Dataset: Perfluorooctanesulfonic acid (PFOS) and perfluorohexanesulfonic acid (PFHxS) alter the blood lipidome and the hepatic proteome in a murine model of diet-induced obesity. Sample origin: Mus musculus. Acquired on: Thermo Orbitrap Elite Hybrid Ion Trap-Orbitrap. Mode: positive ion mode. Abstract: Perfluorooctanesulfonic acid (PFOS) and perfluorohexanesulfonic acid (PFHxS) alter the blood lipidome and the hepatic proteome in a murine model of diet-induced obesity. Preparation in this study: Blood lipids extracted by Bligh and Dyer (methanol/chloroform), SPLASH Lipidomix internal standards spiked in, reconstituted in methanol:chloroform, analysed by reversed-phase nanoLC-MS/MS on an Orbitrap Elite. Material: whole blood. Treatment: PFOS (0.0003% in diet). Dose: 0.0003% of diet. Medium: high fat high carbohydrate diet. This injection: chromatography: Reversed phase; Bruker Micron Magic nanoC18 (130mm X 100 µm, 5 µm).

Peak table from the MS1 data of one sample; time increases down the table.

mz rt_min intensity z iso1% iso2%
413.207 21.89 3.8e3 - - -
798.469 21.89 3.2e3 1 42 -
411.145 21.89 2.6e3 - - -
540.159 21.89 2.0e3 - - -
507.101 21.89 1.3e3 - - -
623.289 21.89 1.3e3 - - -
618.333 21.89 1.1e3 - - -
557.311 21.89 9.1e2 - - -
391.727 21.93 1.3e3 - - -
459.172 21.95 1.1e3 - - -
402.216 21.98 2.4e3 - - -
804.428 21.98 1.7e3 - - -
413.709 21.98 1.3e3 - - -
469.081 21.98 1.2e3 - - -
481.154 21.98 1.2e3 - - -
425.215 21.98 1.1e3 - - -
450.873 21.98 1.0e3 - - -
413.077 22.03 3.5e3 1 26 -
391.225 22.03 3.2e3 - - -
578.338 22.03 3.0e3 - - -
583.293 22.03 2.7e3 - - -
561.312 22.03 1.6e3 - - -
550.217 22.03 1.4e3 - - -
399.738 22.03 1.4e3 - - -
361.178 22.03 1.3e3 - - -
443.141 22.03 8.8e2 - - -
499.275 22.08 3.1e4 1 20 -
669.309 22.08 1.2e4 1 32 -
419.316 22.08 1.1e3 - - -
447.346 22.08 9.1e2 - - -
410.199 22.08 8.7e2 - - -
455.249 22.15 1.8e4 1 21 -
393.298 22.15 1.7e4 1 25 -
433.204 22.15 9.3e3 - - -
414.270 22.15 6.9e3 - - -
391.194 22.15 6.8e3 - - -
789.309 22.15 5.2e3 - - -
425.287 22.15 5.1e3 1 21 -
411.223 22.15 3.8e3 - - -
441.298 22.15 3.8e3 1 26 -
